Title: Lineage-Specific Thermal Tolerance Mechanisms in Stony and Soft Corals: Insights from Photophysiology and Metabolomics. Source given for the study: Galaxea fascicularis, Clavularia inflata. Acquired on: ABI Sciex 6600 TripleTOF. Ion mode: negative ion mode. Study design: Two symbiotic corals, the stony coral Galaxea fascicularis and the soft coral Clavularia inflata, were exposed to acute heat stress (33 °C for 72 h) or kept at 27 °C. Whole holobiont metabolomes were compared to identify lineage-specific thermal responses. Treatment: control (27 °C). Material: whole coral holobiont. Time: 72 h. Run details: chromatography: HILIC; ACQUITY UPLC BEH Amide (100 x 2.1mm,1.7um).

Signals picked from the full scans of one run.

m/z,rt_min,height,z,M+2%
152.986,1.91,4.6e6,-,-
602.464,1.91,3.9e6,-,-
309.208,1.91,2.7e6,-,-
450.334,1.91,1.7e6,-,-
212.956,1.91,1.6e6,-,-
409.273,1.91,1.4e6,-,-
841.602,1.91,1.3e6,-,-
448.283,1.91,1.0e6,-,-
554.297,1.91,8.8e5,-,-
796.631,1.92,7.9e6,1,20
900.640,1.92,5.1e6,1,-
517.305,1.92,4.2e6,-,-
165.989,1.92,2.5e6,-,-
337.239,1.92,2.1e6,-,-
186.031,1.92,1.7e6,-,-
265.148,1.92,1.6e6,-,-
157.015,1.92,1.2e6,-,-
149.011,1.92,9.4e5,-,-
525.271,1.92,8.5e5,-,-
119.976,1.93,6.1e6,-,-
588.449,1.93,5.1e6,1,-
335.223,1.93,4.0e6,-,-
79.957,1.93,3.9e6,-,-
818.593,1.93,3.0e6,1,-
306.082,1.93,2.2e6,-,-
692.459,1.93,2.0e6,-,-
214.954,1.93,1.9e6,-,-
331.191,1.93,1.8e6,-,-
277.069,1.93,1.5e6,-,-
99.045,1.93,1.5e6,-,-
638.433,1.93,1.4e6,-,-
181.062,1.93,1.3e6,-,-
381.097,1.93,1.1e6,-,-
97.948,1.93,1.1e6,-,-
89.024,1.95,1.1e7,-,-
160.038,1.95,8.2e6,1,-
85.029,1.95,7.5e6,-,-
307.192,1.95,6.0e6,1,-
95.014,1.95,5.9e6,-,-
349.202,1.95,5.3e6,1,-
872.611,1.95,4.6e6,1,-
207.051,1.95,4.1e6,-,-
407.281,1.95,2.1e6,-,-
208.046,1.95,2.0e6,-,-
267.983,1.95,1.9e6,-,-
260.942,1.95,1.8e6,-,-
269.981,1.95,1.8e6,-,-
181.042,1.95,1.6e6,-,-
110.940,1.95,1.4e6,-,-
409.296,1.95,1.4e6,-,-
289.181,1.95,1.3e6,-,-
319.155,1.95,1.3e6,-,-
86.958,1.95,1.3e6,-,-
602.552,1.95,1.1e6,-,-
261.008,1.95,1.1e6,-,-
245.963,1.95,1.0e6,-,-
257.942,1.95,1.0e6,-,-
523.256,1.95,9.2e5,-,-
136.991,1.96,1.4e7,-,-
494.240,1.96,9.7e6,1,-
694.220,1.96,9.3e6,1,19
243.175,1.96,8.1e6,-,-
135.031,1.96,7.2e6,-,-
891.293,1.96,5.4e6,1,31
323.187,1.96,4.0e6,1,-
303.160,1.96,3.4e6,-,-
1088.364,1.96,2.7e6,-,-
269.212,1.96,2.3e6,-,-
235.057,1.96,2.1e6,-,-
248.963,1.96,2.1e6,-,-
492.225,1.96,1.7e6,-,-
234.062,1.96,1.7e6,-,-
209.082,1.96,1.7e6,-,-
594.342,1.96,1.6e6,-,-
497.148,1.96,1.6e6,-,-
88.004,1.96,1.4e6,-,-
182.058,1.96,1.3e6,-,-
444.289,1.96,1.3e6,-,-
329.176,1.96,1.2e6,-,-
326.883,1.96,1.1e6,-,-
138.971,1.96,1.0e6,-,-
87.045,1.96,8.9e5,-,-
125.024,1.97,8.0e6,-,-
83.014,1.97,7.5e6,-,-
610.408,1.97,5.7e6,1,38
259.170,1.97,4.2e6,-,-
115.040,1.97,3.4e6,-,-
533.372,1.97,2.7e6,-,-
309.058,1.97,2.6e6,-,-
241.160,1.97,2.3e6,-,-
81.035,1.97,1.4e6,-,-
355.115,1.97,1.3e6,-,-
445.150,1.97,1.3e6,-,-
278.046,1.97,1.2e6,-,-
215.056,1.97,1.2e6,-,-
342.894,1.97,1.2e6,-,-
664.428,1.98,5.4e6,1,-
637.428,1.98,3.6e6,-,-
265.056,1.98,2.2e6,-,-
209.118,1.98,2.0e6,-,-
830.287,1.98,1.4e6,-,-
245.067,1.98,1.4e6,-,-
358.116,1.98,1.0e6,-,-
232.073,1.98,9.2e5,-,-
259.061,1.99,4.9e6,-,-
830.564,1.99,4.7e6,1,-
79.957,1.99,4.7e6,-,-
464.386,1.99,4.2e6,-,-
754.585,1.99,4.2e6,1,-
540.283,1.99,3.4e6,1,-
325.202,1.99,3.0e6,-,-
650.231,1.99,2.6e6,-,-
155.035,1.99,2.6e6,-,-
596.394,1.99,2.6e6,-,-
223.076,1.99,2.5e6,-,-
211.098,1.99,2.4e6,-,-
465.389,1.99,2.2e6,-,-
633.215,1.99,1.8e6,-,-
572.417,1.99,1.7e6,-,-
637.472,1.99,1.6e6,-,-
363.181,1.99,1.6e6,-,-
381.265,1.99,1.5e6,-,-
251.067,1.99,1.4e6,-,-
138.020,1.99,1.2e6,-,-
165.019,1.99,1.2e6,-,-
1090.367,1.99,1.2e6,-,-
149.036,1.99,1.1e6,-,-
740.568,2.00,5.5e6,1,-
437.375,2.00,4.9e6,1,-
323.099,2.00,4.3e6,-,-
358.162,2.00,4.2e6,-,-
392.146,2.00,4.0e6,-,-
306.120,2.00,4.0e6,-,-
367.213,2.00,3.9e6,1,-
365.197,2.00,3.8e6,-,-
450.370,2.00,3.5e6,-,-
273.073,2.00,3.5e6,-,-
431.167,2.00,2.5e6,-,-
432.109,2.00,2.5e6,-,-
623.413,2.00,2.0e6,-,-
268.086,2.00,2.0e6,-,-
519.357,2.00,2.0e6,-,-
647.405,2.00,1.6e6,-,-
183.048,2.00,1.5e6,-,-
438.334,2.00,1.4e6,-,-
633.388,2.00,1.3e6,-,-
677.370,2.00,1.2e6,-,-
231.087,2.00,1.2e6,-,-
237.052,2.00,1.1e6,-,-
107.050,2.00,1.1e6,-,-
216.981,2.00,9.8e5,-,-
636.398,2.00,9.3e5,-,-
221.057,2.00,8.0e5,-,-
275.077,2.01,4.2e6,-,-
347.186,2.01,3.9e6,-,-
423.360,2.01,2.9e6,-,-
766.539,2.01,2.4e6,-,-
762.529,2.01,2.4e6,-,-
535.304,2.01,2.3e6,-,-
197.118,2.01,1.6e6,-,-
694.405,2.01,1.5e6,-,-
80.729,2.01,1.5e6,-,-
471.075,2.01,1.4e6,-,-
105.019,2.01,1.2e6,-,-
197.013,2.01,9.3e5,-,-
582.378,2.02,1.3e7,1,34
478.331,2.02,1.2e7,1,-
609.397,2.02,1.0e7,-,-
132.045,2.02,5.7e6,-,-
321.171,2.02,3.1e6,-,-
570.402,2.02,3.0e6,-,-
271.228,2.02,2.0e6,-,-
515.362,2.02,1.6e6,-,-
764.526,2.02,1.5e6,-,-
721.405,2.02,1.3e6,-,-
91.030,2.03,1.3e7,-,-
619.373,2.03,9.6e6,1,-
333.207,2.03,5.5e6,1,-
315.197,2.03,5.4e6,1,-
589.407,2.03,5.2e6,1,-
635.221,2.03,2.7e6,-,-
233.118,2.03,2.4e6,-,-
202.072,2.03,2.3e6,-,-
271.207,2.03,2.1e6,-,-
189.129,2.03,1.8e6,-,-
816.550,2.03,1.4e6,-,-
345.171,2.03,1.4e6,-,-
300.087,2.03,1.2e6,-,-
150.032,2.03,1.2e6,-,-
297.171,2.03,1.0e6,-,-
261.008,2.03,1.0e6,-,-
195.103,2.04,8.8e6,-,-
436.355,2.04,7.2e6,1,-
409.344,2.04,7.2e6,1,-
544.386,2.04,3.3e6,1,-
169.087,2.04,3.0e6,-,-
284.045,2.04,2.2e6,-,-
625.419,2.04,1.2e6,-,-
304.812,2.04,9.6e5,-,-
151.026,2.04,9.2e5,-,-
767.543,2.04,8.9e5,-,-
103.015,2.06,1.3e7,-,-
491.326,2.06,5.2e6,-,-
121.030,2.06,3.0e6,-,-
244.009,2.06,2.5e6,-,-
162.056,2.06,2.1e6,-,-
464.315,2.06,1.9e6,-,-
213.113,2.06,1.9e6,-,-
698.521,2.06,1.9e6,-,-
84.009,2.06,1.7e6,-,-
522.273,2.06,1.4e6,-,-
568.362,2.06,1.4e6,-,-
339.120,2.06,1.1e6,-,-
506.325,2.06,1.1e6,-,-
276.205,2.06,1.1e6,-,-
129.056,2.06,9.1e5,-,-
210.041,2.06,9.1e5,-,-
200.986,2.07,9.6e6,1,-
230.997,2.07,6.1e6,-,-
214.018,2.07,5.8e6,1,-
135.045,2.07,4.9e6,-,-
460.320,2.07,4.2e6,-,-
421.273,2.07,3.5e6,-,-
1071.562,2.07,3.2e6,1,-
488.334,2.07,2.7e6,-,-
136.943,2.07,2.1e6,-,-
393.192,2.07,2.1e6,-,-
342.167,2.07,1.7e6,-,-
96.977,2.07,1.5e6,-,-
460.284,2.07,1.2e6,-,-
161.011,2.07,1.1e6,-,-
145.015,2.07,9.8e5,-,-
605.358,2.07,8.6e5,-,-
134.895,2.07,8.5e5,-,-
1069.556,2.08,1.1e7,-,-
492.310,2.08,3.9e6,1,-
541.386,2.08,1.7e6,-,-
381.229,2.08,1.4e6,-,-
498.198,2.08,1.2e6,-,-
232.009,2.08,9.3e5,-,-
150.056,2.09,4.5e6,-,-
248.582,2.09,2.9e6,-,-
188.398,2.09,2.2e6,-,-
523.255,2.09,1.5e6,-,-
953.527,2.09,1.3e6,-,-
477.310,2.09,1.3e6,-,-
206.024,2.09,1.0e6,-,-
610.233,2.09,1.0e6,-,-
275.999,2.09,1.0e6,-,-
497.168,2.09,9.1e5,-,-
243.016,2.10,4.8e6,-,-
183.042,2.10,1.9e6,-,-
241.072,2.10,1.5e6,-,-
439.354,2.10,1.4e6,-,-
80.965,2.10,1.2e6,-,-
355.191,2.10,1.1e6,-,-
865.511,2.10,6.6e5,-,-
129.019,2.11,5.5e6,-,-
120.009,2.11,5.0e6,-,-
308.089,2.11,2.8e6,-,-
109.041,2.11,2.8e6,-,-
127.051,2.11,2.4e6,-,-
478.295,2.11,2.2e6,-,-
165.056,2.11,1.9e6,-,-
154.015,2.11,1.9e6,-,-
275.006,2.11,1.7e6,-,-
177.067,2.11,1.2e6,-,-
112.004,2.11,1.2e6,-,-
153.031,2.11,1.2e6,-,-
447.289,2.11,9.7e5,-,-
853.610,2.11,9.6e5,-,-
822.622,2.11,8.6e5,-,-
144.020,2.11,7.8e5,-,-
195.042,2.11,6.9e5,-,-
157.062,2.12,1.0e7,-,-
231.016,2.12,2.2e6,-,-
308.037,2.12,2.1e6,-,-
129.970,2.12,1.0e6,-,-
151.026,2.12,8.9e5,-,-
640.472,2.12,8.5e5,-,-
295.094,2.12,7.6e5,-,-
405.040,2.13,1.1e7,1,-
245.041,2.13,2.1e6,-,-
367.127,2.13,1.4e6,-,-
86.001,2.13,1.2e6,-,-
394.024,2.13,9.7e5,-,-
233.013,2.14,5.7e6,-,-
260.024,2.14,2.1e6,-,-
525.271,2.14,1.4e6,-,-
94.030,2.14,1.1e6,-,-
157.087,2.15,2.3e6,-,-
834.565,2.15,1.1e6,-,-
171.030,2.15,1.0e6,-,-
1017.526,2.15,9.4e5,-,-
159.043,2.15,8.6e5,-,-
236.984,2.15,7.2e5,-,-
178.062,2.16,5.1e6,-,-
814.605,2.16,3.0e6,1,-
694.530,2.16,1.9e6,-,-
796.593,2.16,1.6e6,1,-
812.582,2.16,1.1e6,-,-
869.603,2.16,1.0e6,-,-
85.008,2.16,9.3e5,-,-
167.071,2.16,8.6e5,-,-
280.083,2.16,8.2e5,-,-
284.093,2.16,6.6e5,-,-
997.556,2.18,5.4e6,1,28
151.051,2.18,2.5e6,-,-
263.023,2.18,2.2e6,-,-
620.430,2.18,1.5e6,-,-
167.021,2.18,1.2e6,-,-
501.346,2.18,1.1e6,-,-
117.046,2.18,1.0e6,-,-
149.036,2.18,9.1e5,-,-
507.321,2.18,8.5e5,-,-
121.041,2.18,7.7e5,-,-
73.041,2.18,7.4e5,-,-
373.115,2.19,1.7e6,-,-
244.029,2.19,8.5e5,-,-
578.347,2.19,7.6e5,-,-
737.538,2.19,7.2e5,-,-
169.016,2.19,7.2e5,-,-
653.502,2.20,3.2e6,1,-
294.120,2.20,2.0e6,-,-
543.282,2.20,1.5e6,-,-
172.007,2.20,1.2e6,-,-
173.036,2.20,1.2e6,-,-
92.034,2.20,1.1e6,-,-
103.017,2.20,8.3e5,-,-
799.533,2.20,7.0e5,-,-
234.041,2.20,6.9e5,-,-
76.970,2.20,6.7e5,-,-
487.331,2.21,1.1e7,1,-
460.320,2.21,5.6e6,1,-
252.055,2.21,2.2e6,-,-
208.048,2.21,1.6e6,-,-
260.078,2.21,1.4e6,-,-
513.355,2.21,1.3e6,-,-
184.063,2.21,1.2e6,-,-
310.138,2.21,1.2e6,-,-
281.249,2.21,1.1e6,-,-
168.014,2.21,1.1e6,-,-
234.016,2.21,1.0e6,-,-
558.365,2.21,9.9e5,-,-
836.581,2.21,8.8e5,-,-
129.056,2.21,8.7e5,-,-
85.008,2.21,8.2e5,-,-
98.036,2.21,8.0e5,-,-
666.499,2.22,2.4e6,-,-
80.002,2.22,1.2e6,-,-
491.223,2.22,1.2e6,-,-
107.044,2.22,8.0e5,-,-
261.008,2.22,7.4e5,-,-
1070.560,2.23,7.6e6,-,-
279.066,2.23,5.5e6,1,-
104.025,2.23,2.0e6,-,-
784.512,2.23,1.8e6,-,-
969.524,2.23,1.4e6,1,-
668.513,2.23,8.7e5,-,-
446.304,2.23,8.4e5,-,-
856.606,2.23,8.3e5,-,-
185.083,2.23,6.5e5,-,-
82.030,2.24,4.5e6,-,-
176.072,2.24,3.0e6,-,-
203.083,2.24,1.8e6,-,-
758.543,2.24,1.2e6,-,-
342.034,2.24,1.1e6,-,-
132.082,2.25,8.2e6,1,-
164.002,2.25,1.6e6,-,-
124.004,2.25,1.1e6,-,-
842.594,2.25,1.1e6,-,-
188.047,2.25,8.3e5,-,-
214.072,2.26,3.1e6,-,-
297.066,2.26,1.0e6,-,-
535.473,2.26,9.6e5,-,-
307.192,2.26,7.4e5,-,-
151.015,2.26,6.7e5,-,-
331.115,2.26,6.5e5,-,-
190.018,2.28,6.2e6,-,-
227.997,2.28,2.3e6,-,-
674.477,2.28,1.4e6,-,-
493.190,2.28,1.1e6,-,-
785.517,2.28,1.0e6,-,-
798.610,2.28,9.1e5,-,-
887.623,2.28,8.9e5,-,-
246.062,2.28,7.5e5,-,-
497.326,2.29,2.3e6,1,-
380.110,2.29,1.4e6,-,-
379.082,2.29,9.8e5,-,-
555.331,2.29,8.7e5,-,-
87.020,2.30,9.0e6,-,-
936.576,2.30,3.9e6,1,-
919.561,2.30,2.9e6,1,-
862.539,2.30,2.5e6,-,-
72.993,2.30,2.4e6,-,-
1043.541,2.30,1.3e6,1,-
637.288,2.30,1.3e6,-,-
555.341,2.30,1.2e6,-,-
200.057,2.30,1.1e6,-,-
521.458,2.30,9.5e5,-,-
